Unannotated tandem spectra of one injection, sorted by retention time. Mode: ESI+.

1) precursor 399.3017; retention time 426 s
79.930 [14], 119.082 [11], 137.043 [11], 151.098 [10], 199.120 [13], 209.114 [10], 228.157 [10], 243.120 [13], 250.064 [14], 260.925 [12], 263.129 [23], 271.159 [18], 275.309 [11], 333.128 [9], 357.099 [11], 380.167 [9], 396.315 [14], 397.292 [100]

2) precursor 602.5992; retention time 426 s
167.992 [7], 174.974 [8], 181.116 [7], 199.114 [7], 200.955 [7], 226.954 [6], 270.316 [100], 271.322 [28], 272.326 [13], 273.108 [10], 363.883 [7], 397.069 [7], 474.307 [7], 492.829 [7], 508.694 [7], 534.824 [7], 571.220 [8], 600.478 [5]

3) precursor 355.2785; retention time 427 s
353.267 [100]

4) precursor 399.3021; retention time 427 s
119.082 [2], 147.117 [2], 157.102 [2], 188.918 [2], 263.132 [2], 268.701 [2], 272.148 [2], 285.094 [2], 290.880 [2], 330.206 [2], 373.671 [3], 380.263 [2], 397.294 [34], 399.307 [100]

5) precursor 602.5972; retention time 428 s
158.966 [10], 226.946 [9], 226.977 [11], 228.954 [9], 270.315 [100], 271.321 [30], 273.325 [7], 311.358 [9], 331.216 [8], 333.290 [11], 375.254 [10], 438.957 [8], 473.293 [8], 550.873 [8]

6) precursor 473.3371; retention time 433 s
140.066 [63], 158.984 [63], 166.086 [65], 174.098 [69], 182.214 [63], 241.150 [75], 268.138 [62], 320.874 [61], 325.174 [73], 357.830 [59], 360.909 [65], 389.263 [65], 393.240 [63], 417.248 [100], 431.261 [59], 437.766 [70], 446.009 [69], 451.160 [63]

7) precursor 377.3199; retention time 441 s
107.076 [4], 113.133 [9], 114.135 [3], 127.149 [8], 133.087 [34], 134.090 [3], 134.107 [3], 141.166 [3], 151.098 [5], 177.113 [10], 195.062 [3], 195.124 [100], 196.129 [7], 197.127 [6], 226.958 [4], 276.146 [4], 311.257 [3], 375.253 [16]

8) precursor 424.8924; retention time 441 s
151.148 [7], 163.152 [6], 178.127 [9], 218.027 [6], 220.929 [7], 271.266 [11], 288.928 [12], 293.889 [6], 338.696 [9], 355.283 [100], 356.280 [20], 357.303 [10], 369.130 [9], 387.161 [7], 387.219 [7], 401.452 [7], 422.310 [7], 422.367 [7]

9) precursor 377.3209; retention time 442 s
107.072 [3], 113.133 [4], 127.145 [5], 133.085 [29], 134.091 [3], 151.102 [3], 177.114 [14], 178.121 [3], 182.031 [4], 183.210 [5], 193.063 [3], 195.063 [11], 195.124 [100], 196.128 [15], 273.144 [4], 349.245 [3], 375.248 [12], 377.326 [10]

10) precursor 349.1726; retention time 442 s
95.962 [5], 97.971 [5], 113.127 [4], 127.150 [6], 133.087 [9], 151.098 [100], 152.101 [4], 170.964 [4], 183.211 [5], 206.141 [4], 239.186 [5], 241.225 [5], 295.262 [4], 306.165 [5], 333.299 [54], 334.302 [15], 334.347 [4], 349.174 [21]

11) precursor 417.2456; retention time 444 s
161.109 [8], 226.956 [8], 239.172 [10], 240.178 [9], 255.165 [11], 257.182 [27], 275.192 [12], 301.202 [11], 303.143 [8], 357.292 [8], 359.247 [9], 371.248 [9], 389.254 [24], 390.260 [16], 391.259 [9], 409.318 [8], 414.319 [8], 415.283 [100]

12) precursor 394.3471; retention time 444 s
107.067 [6], 133.084 [7], 151.099 [6], 154.976 [8], 177.114 [8], 179.121 [6], 195.124 [100], 196.128 [12], 207.030 [9], 213.018 [7], 271.155 [6], 304.683 [7], 330.703 [6], 333.300 [7], 377.329 [60], 378.327 [8], 379.345 [7], 380.412 [7]

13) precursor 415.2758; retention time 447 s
216.220 [8], 243.126 [7], 257.177 [11], 259.237 [8], 260.116 [9], 275.195 [14], 295.180 [7], 301.200 [8], 302.180 [7], 303.208 [9], 311.176 [9], 311.199 [7], 351.247 [8], 355.274 [9], 389.253 [10], 390.259 [12], 413.283 [11], 415.281 [100]

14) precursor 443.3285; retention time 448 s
67.898 [91], 167.082 [93], 175.119 [78], 188.104 [98], 213.012 [76], 215.170 [78], 226.956 [87], 230.167 [83], 297.222 [93], 346.227 [83], 355.280 [65], 392.300 [85], 401.200 [83], 409.266 [100], 417.851 [83], 441.340 [72]

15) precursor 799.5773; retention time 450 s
229.120 [5], 243.155 [7], 355.281 [15], 356.278 [11], 357.285 [9], 358.158 [6], 398.014 [5], 398.169 [5], 399.309 [100], 400.311 [16], 401.312 [6], 402.877 [7], 404.033 [7], 466.547 [6], 467.550 [5], 795.538 [7], 796.548 [8], 797.552 [6]

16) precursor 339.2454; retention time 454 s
125.101 [91], 127.070 [63], 140.964 [81], 154.125 [66], 240.267 [53], 257.136 [60], 280.266 [43], 281.172 [57], 293.132 [53], 299.273 [100], 301.333 [53], 316.879 [54], 337.267 [57]

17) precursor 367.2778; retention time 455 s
162.136 [71], 175.171 [100], 335.297 [69], 364.152 [75]

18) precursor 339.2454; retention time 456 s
131.011 [56], 147.108 [56], 151.101 [53], 159.114 [52], 224.130 [69], 231.125 [60], 242.286 [59], 242.922 [61], 253.251 [55], 260.126 [77], 279.756 [56], 288.120 [72], 298.809 [64], 336.268 [55], 336.735 [53], 336.771 [88], 337.111 [56], 337.251 [100]

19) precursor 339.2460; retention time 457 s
175.878 [100], 180.993 [76], 203.071 [68], 205.005 [68], 219.236 [80], 231.128 [81], 233.068 [73], 248.129 [69], 255.180 [69], 262.058 [80], 263.003 [76], 305.733 [71], 319.051 [88], 324.133 [78], 336.739 [69], 337.241 [75], 337.348 [75], 337.403 [73]

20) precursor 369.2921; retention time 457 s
145.106 [32], 159.115 [36], 201.122 [34], 208.136 [37], 301.143 [35], 350.270 [28], 350.391 [31], 351.775 [36], 358.873 [39], 367.283 [100]

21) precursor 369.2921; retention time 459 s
57.923 [33], 162.994 [54], 217.198 [32], 307.291 [35], 315.149 [36], 327.197 [36], 341.772 [36], 347.940 [33], 362.843 [33], 363.279 [33], 367.280 [100]

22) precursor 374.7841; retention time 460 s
133.086 [21], 151.100 [3], 177.113 [7], 195.124 [100], 196.126 [9], 372.257 [4]

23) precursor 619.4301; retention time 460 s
99.043 [13], 151.098 [25], 158.969 [11], 217.933 [12], 242.296 [13], 286.314 [100], 286.781 [12], 287.313 [25], 333.302 [43], 334.297 [13], 355.286 [31], 356.286 [12], 410.149 [13], 473.524 [12], 483.354 [12], 575.836 [12], 584.311 [12], 617.416 [14]

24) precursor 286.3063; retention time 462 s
133.102 [13], 135.044 [14], 152.949 [14], 174.151 [12], 183.166 [11], 190.056 [13], 207.887 [16], 215.080 [13], 217.151 [15], 220.935 [15], 227.082 [13], 230.134 [13], 263.152 [15], 268.304 [15], 284.296 [21], 284.328 [100]

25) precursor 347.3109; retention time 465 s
99.115 [6], 133.086 [10], 151.097 [100], 183.212 [7], 195.132 [6], 229.099 [7], 271.254 [6], 281.904 [8], 282.911 [7], 304.986 [6], 309.258 [5], 332.297 [8], 333.299 [61], 333.361 [8], 334.300 [5], 344.197 [8], 345.228 [5], 345.265 [6]

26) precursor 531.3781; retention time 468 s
139.148 [63], 288.915 [66], 331.213 [56], 336.369 [69], 356.288 [71], 367.182 [100], 377.884 [66], 462.248 [61]

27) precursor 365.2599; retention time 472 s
133.084 [3], 141.163 [3], 151.097 [3], 158.966 [4], 179.105 [2], 195.124 [16], 223.173 [2], 226.953 [3], 236.173 [2], 275.230 [3], 278.907 [4], 290.225 [2], 317.910 [2], 326.220 [2], 348.319 [3], 362.759 [2], 363.173 [3], 365.265 [100]

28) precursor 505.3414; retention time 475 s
158.973 [6], 171.067 [6], 186.086 [8], 201.073 [7], 227.136 [6], 244.054 [6], 246.120 [7], 285.127 [7], 378.213 [6], 419.377 [7], 424.159 [6], 461.251 [6], 463.189 [6], 463.275 [6], 471.537 [7], 501.375 [10], 503.307 [7], 505.346 [100]

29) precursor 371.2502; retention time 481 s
135.044 [5], 157.104 [4], 258.276 [4], 272.972 [4], 293.237 [4], 305.148 [4], 366.201 [4], 369.296 [100], 371.253 [28]

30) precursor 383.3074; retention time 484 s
133.088 [3], 219.215 [3], 224.910 [3], 253.140 [3], 260.058 [3], 276.169 [3], 319.297 [3], 321.024 [3], 321.777 [4], 325.181 [3], 332.671 [4], 337.722 [3], 367.343 [3], 377.339 [3], 380.272 [4], 381.257 [3], 381.300 [5], 383.313 [100]

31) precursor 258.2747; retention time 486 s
90.878 [3], 107.967 [6], 178.983 [3], 179.180 [3], 192.939 [4], 203.026 [4], 217.140 [4], 217.266 [3], 238.192 [3], 238.908 [3], 256.264 [100]

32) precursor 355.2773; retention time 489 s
288.924 [5], 313.295 [3], 331.301 [3], 353.267 [100]

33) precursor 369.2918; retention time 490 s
85.056 [57], 112.031 [53], 114.872 [51], 149.987 [59], 158.973 [72], 203.128 [53], 240.162 [53], 291.196 [48], 295.197 [49], 296.196 [51], 331.218 [94], 339.872 [49], 347.131 [54], 350.254 [57], 350.760 [99], 351.756 [65], 359.269 [51], 367.237 [100]

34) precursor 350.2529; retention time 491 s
112.031 [41], 133.989 [12], 151.095 [33], 186.136 [12], 221.221 [12], 231.144 [15], 239.233 [11], 249.112 [12], 249.901 [15], 280.179 [14], 313.212 [13], 313.272 [11], 333.308 [25], 348.293 [14], 350.257 [100]

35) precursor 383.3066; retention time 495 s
133.971 [83], 158.956 [81], 176.113 [87], 185.095 [81], 207.134 [96], 264.141 [77], 318.849 [87], 320.889 [75], 366.260 [100], 381.142 [94], 381.264 [87]

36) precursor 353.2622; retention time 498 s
231.142 [27], 350.256 [53], 350.761 [100], 351.260 [43]

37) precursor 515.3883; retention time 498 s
112.030 [19], 131.002 [8], 222.133 [6], 223.053 [8], 231.140 [9], 240.153 [7], 295.193 [8], 313.204 [16], 331.222 [12], 350.257 [100], 350.763 [49], 350.824 [7], 350.865 [6], 352.252 [9], 387.239 [15], 405.260 [10], 513.385 [8], 515.394 [40]

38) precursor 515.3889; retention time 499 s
112.029 [6], 131.003 [7], 187.093 [4], 223.049 [10], 231.145 [23], 295.195 [7], 313.207 [10], 313.280 [4], 331.218 [12], 350.259 [100], 350.760 [45], 351.263 [14], 359.768 [5], 370.770 [5], 371.774 [4], 387.241 [4], 405.255 [4], 515.395 [26]

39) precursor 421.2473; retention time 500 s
90.978 [5], 131.068 [5], 277.912 [6], 299.185 [5], 319.272 [6], 327.076 [5], 339.147 [5], 350.765 [7], 350.847 [4], 353.267 [100], 353.425 [6], 354.269 [22], 355.273 [12], 376.250 [5], 377.727 [6], 407.191 [5], 417.298 [5], 419.277 [5]

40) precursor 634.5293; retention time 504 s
213.771 [6], 224.093 [8], 226.951 [13], 231.140 [6], 302.142 [8], 303.132 [6], 303.954 [7], 304.260 [26], 305.264 [6], 353.267 [100], 354.271 [16], 354.948 [6], 361.117 [7], 412.227 [7], 430.914 [7], 517.187 [7], 543.397 [7], 573.382 [7]

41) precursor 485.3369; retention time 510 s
216.917 [5], 226.952 [6], 262.058 [6], 313.268 [5], 321.209 [7], 336.074 [7], 353.270 [15], 400.324 [6], 419.227 [7], 437.275 [6], 438.222 [9], 441.325 [6], 448.762 [6], 469.267 [6], 482.341 [8], 483.198 [6], 483.348 [13], 485.343 [100]

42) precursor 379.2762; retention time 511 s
161.134 [47], 195.122 [47], 219.168 [45], 226.948 [74], 240.921 [51], 241.125 [62], 265.177 [44], 289.077 [55], 306.088 [49], 317.283 [53], 357.261 [53], 359.243 [45], 367.743 [46], 376.281 [59], 376.319 [100], 377.219 [57], 377.287 [53], 377.322 [69]

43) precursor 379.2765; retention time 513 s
122.039 [100], 151.099 [78], 180.092 [65], 181.049 [64], 227.244 [65], 303.222 [71], 313.272 [78], 317.283 [65], 321.120 [78], 334.729 [87], 359.243 [65], 361.298 [76], 377.246 [71], 377.312 [60]

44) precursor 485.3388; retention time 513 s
95.086 [9], 273.131 [9], 304.207 [10], 352.898 [5], 353.272 [9], 403.164 [7], 419.246 [8], 425.321 [8], 482.339 [10], 483.170 [7], 483.337 [7], 485.343 [100]

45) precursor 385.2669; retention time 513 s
112.996 [4], 146.120 [5], 177.158 [5], 199.148 [4], 232.999 [6], 241.203 [7], 265.073 [4], 265.248 [5], 275.864 [7], 330.345 [5], 363.264 [4], 364.266 [4], 364.775 [5], 364.844 [5], 383.277 [100], 383.749 [4], 385.272 [21]

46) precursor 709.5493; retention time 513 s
226.944 [6], 339.058 [6], 353.266 [46], 354.272 [15], 355.270 [5], 356.874 [8], 369.296 [6], 371.151 [5], 379.283 [100], 380.284 [13], 381.211 [5], 389.313 [6], 415.206 [5], 429.213 [5], 471.144 [5], 526.950 [5], 547.012 [7], 581.076 [5]

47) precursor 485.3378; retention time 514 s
214.124 [4], 267.099 [6], 284.910 [4], 302.215 [5], 352.915 [4], 387.298 [4], 389.275 [4], 437.209 [4], 467.372 [4], 483.337 [10], 485.344 [100]

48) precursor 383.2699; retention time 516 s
145.111 [20], 155.108 [25], 201.139 [20], 233.135 [21], 286.309 [20], 300.166 [20], 317.166 [25], 326.294 [22], 339.234 [23], 361.026 [23], 363.279 [34], 366.303 [100], 372.422 [26], 380.284 [23], 380.866 [20], 381.263 [40], 381.301 [27], 381.766 [25]

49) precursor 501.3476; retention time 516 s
163.108 [4], 183.997 [6], 226.950 [7], 227.959 [6], 362.925 [3], 409.342 [5], 453.462 [7], 458.205 [4], 460.376 [5], 472.502 [4], 483.279 [4], 483.344 [6], 499.066 [4], 499.336 [3], 501.355 [100]

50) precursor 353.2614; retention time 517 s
109.101 [41], 114.084 [42], 117.076 [43], 135.081 [40], 158.167 [37], 180.892 [41], 212.197 [38], 218.138 [45], 267.288 [48], 291.237 [37], 293.265 [39], 301.312 [39], 303.181 [36], 313.290 [86], 331.309 [100], 332.307 [69], 351.029 [45], 351.292 [37]

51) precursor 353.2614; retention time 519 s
113.077 [28], 127.097 [33], 163.139 [30], 170.046 [36], 186.990 [33], 192.205 [33], 195.778 [32], 238.146 [36], 247.233 [39], 265.161 [29], 313.159 [30], 313.294 [66], 314.293 [28], 324.880 [28], 331.302 [100], 335.225 [30], 339.289 [28], 349.262 [34]

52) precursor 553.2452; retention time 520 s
153.054 [42], 158.964 [39], 216.934 [39], 225.035 [47], 226.953 [46], 250.052 [38], 266.127 [40], 276.158 [43], 279.230 [38], 312.300 [41], 319.388 [52], 394.941 [45], 431.289 [53], 469.347 [38], 505.216 [51], 518.345 [61], 551.347 [52], 551.394 [100]

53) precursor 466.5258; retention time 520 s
84.055 [30], 91.056 [28], 136.055 [22], 174.137 [20], 196.974 [26], 350.253 [23], 353.263 [100], 354.269 [16], 373.713 [27], 397.025 [23], 410.175 [25], 426.178 [25], 440.155 [26], 448.133 [28], 464.221 [31]

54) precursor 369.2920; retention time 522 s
96.919 [12], 115.040 [14], 174.090 [11], 180.076 [12], 189.940 [13], 203.029 [13], 208.042 [13], 221.149 [13], 300.059 [11], 301.232 [13], 303.152 [12], 307.905 [13], 314.340 [16], 345.912 [11], 350.432 [13], 353.150 [11], 359.771 [15], 367.283 [100]

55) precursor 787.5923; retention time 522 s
107.973 [7], 165.122 [6], 226.947 [17], 252.921 [7], 290.266 [8], 345.109 [8], 353.263 [8], 368.277 [7], 396.058 [8], 418.827 [7], 457.327 [100], 457.531 [7], 458.335 [40], 459.335 [10], 475.292 [7], 514.876 [9], 553.283 [7], 714.253 [8]

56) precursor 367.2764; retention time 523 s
192.180 [61], 230.971 [71], 235.090 [84], 253.193 [66], 263.087 [64], 301.219 [71], 309.059 [95], 311.311 [60], 317.074 [61], 323.181 [60], 330.323 [85], 339.740 [66], 342.180 [68], 349.059 [69], 351.193 [73], 364.289 [100], 365.155 [61], 365.329 [68]

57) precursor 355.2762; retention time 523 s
127.095 [16], 133.099 [11], 232.055 [13], 253.285 [14], 271.889 [14], 287.310 [12], 288.925 [12], 313.258 [15], 332.301 [11], 353.265 [100]

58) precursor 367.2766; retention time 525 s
110.934 [62], 135.114 [62], 171.112 [68], 174.942 [80], 200.237 [100], 263.071 [68], 283.896 [62], 287.321 [68], 305.876 [80], 319.066 [75], 320.108 [68], 324.134 [70], 333.867 [70], 342.169 [68], 364.263 [84], 365.133 [52], 365.295 [61]

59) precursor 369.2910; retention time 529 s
189.167 [24], 216.928 [23], 255.096 [19], 255.207 [20], 279.119 [23], 291.229 [22], 293.199 [24], 301.175 [25], 301.221 [22], 325.872 [19], 326.293 [18], 335.201 [20], 352.363 [22], 354.208 [18], 354.376 [21], 359.279 [28], 367.224 [16], 367.276 [100]

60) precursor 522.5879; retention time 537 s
90.978 [4], 146.134 [5], 226.950 [5], 270.315 [4], 300.079 [4], 332.046 [4], 335.406 [4], 362.892 [4], 388.850 [4], 409.232 [4], 415.358 [4], 459.065 [4], 478.124 [5], 481.327 [9], 518.850 [5], 520.313 [4], 520.590 [6], 522.594 [100]

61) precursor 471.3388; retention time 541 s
133.980 [24], 144.981 [21], 267.089 [23], 276.695 [29], 310.078 [24], 311.144 [25], 328.138 [27], 334.179 [24], 426.236 [26], 449.061 [23], 454.369 [23], 463.310 [24], 464.853 [22], 467.535 [36], 468.291 [34], 468.540 [100], 469.313 [29], 469.551 [35]

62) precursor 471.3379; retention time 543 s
133.088 [40], 208.760 [46], 213.111 [39], 217.967 [48], 267.046 [39], 288.917 [37], 300.234 [56], 335.224 [42], 342.960 [39], 354.227 [42], 387.066 [42], 401.255 [37], 416.662 [39], 463.324 [38], 465.445 [41], 468.540 [100], 469.305 [65], 469.555 [58]

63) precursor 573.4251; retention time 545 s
125.104 [81], 137.132 [71], 292.253 [74], 301.210 [45], 355.281 [100], 421.937 [60], 437.180 [55], 438.202 [50], 471.330 [64], 502.375 [66], 527.823 [67], 531.277 [72], 540.839 [88], 570.394 [66], 570.864 [69]

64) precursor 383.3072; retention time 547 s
113.075 [47], 172.116 [44], 183.112 [47], 197.162 [45], 233.188 [60], 259.080 [44], 261.952 [46], 286.302 [51], 287.317 [43], 307.256 [48], 313.205 [100], 332.214 [56], 348.093 [45], 352.315 [43], 363.109 [58], 367.348 [55], 381.173 [47], 381.259 [60]

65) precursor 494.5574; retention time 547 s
158.964 [45], 181.060 [64], 205.011 [58], 220.931 [45], 226.942 [53], 227.055 [44], 242.288 [49], 259.167 [48], 270.310 [45], 281.213 [44], 288.925 [100], 288.952 [56], 293.176 [62], 351.066 [46], 417.286 [44], 424.886 [46], 491.355 [44], 492.538 [46]

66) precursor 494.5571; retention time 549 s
142.883 [58], 188.820 [63], 204.014 [67], 207.025 [73], 226.952 [77], 242.274 [65], 242.299 [100], 243.294 [68], 251.035 [62], 270.313 [58], 276.947 [68], 326.784 [60], 326.917 [62], 362.935 [60], 399.258 [70], 451.362 [48], 453.326 [50], 492.544 [48]

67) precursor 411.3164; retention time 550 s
173.096 [15], 191.108 [23], 221.174 [27], 226.941 [10], 236.165 [13], 249.161 [12], 250.176 [45], 251.183 [12], 267.171 [15], 268.177 [12], 317.262 [10], 339.329 [10], 344.286 [10], 371.166 [12], 393.318 [12], 394.315 [16], 409.260 [11], 411.323 [100]

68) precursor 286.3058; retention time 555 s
77.896 [2], 214.024 [2], 234.889 [3], 261.243 [3], 269.318 [3], 284.294 [74], 286.310 [100]

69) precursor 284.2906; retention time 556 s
116.108 [100]

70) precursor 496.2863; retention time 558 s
123.077 [3], 158.963 [7], 226.951 [6], 271.315 [4], 306.273 [5], 430.916 [5], 434.379 [3], 457.324 [3], 493.374 [5], 494.566 [100], 496.293 [35]

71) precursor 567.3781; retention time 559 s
158.964 [21], 226.952 [48], 294.942 [33], 355.281 [23], 362.927 [50], 397.294 [50], 398.296 [28], 430.912 [35], 457.388 [22], 496.297 [21], 498.902 [24], 509.347 [100], 510.341 [67], 511.358 [21], 549.374 [22], 564.368 [19], 565.346 [27], 565.382 [46]

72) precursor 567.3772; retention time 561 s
158.961 [23], 226.951 [96], 227.956 [25], 294.939 [35], 347.065 [15], 355.291 [28], 362.928 [35], 398.292 [32], 430.912 [48], 431.907 [21], 455.346 [19], 467.536 [36], 504.452 [14], 509.342 [100], 510.311 [14], 510.349 [29], 549.376 [15], 565.366 [17]

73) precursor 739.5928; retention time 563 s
156.947 [4], 226.948 [7], 243.114 [4], 243.935 [4], 244.933 [4], 288.918 [8], 291.301 [4], 325.210 [4], 352.892 [4], 357.329 [4], 363.147 [5], 380.807 [5], 381.298 [100], 382.298 [44], 383.308 [10], 384.301 [4], 495.112 [4], 735.498 [9]

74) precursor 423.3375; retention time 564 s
194.141 [71], 226.950 [64], 254.872 [78], 262.043 [100], 285.236 [82], 288.926 [47], 344.091 [65], 355.285 [89], 381.286 [64], 408.341 [78], 419.183 [71], 421.238 [65], 421.268 [69]

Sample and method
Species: Cyanobacteria
Mass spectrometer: maXis
Preparation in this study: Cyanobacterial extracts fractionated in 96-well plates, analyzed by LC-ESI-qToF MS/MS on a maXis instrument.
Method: LC-ESI-qToF MS/MS, maXis
Data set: Cyanobacteria
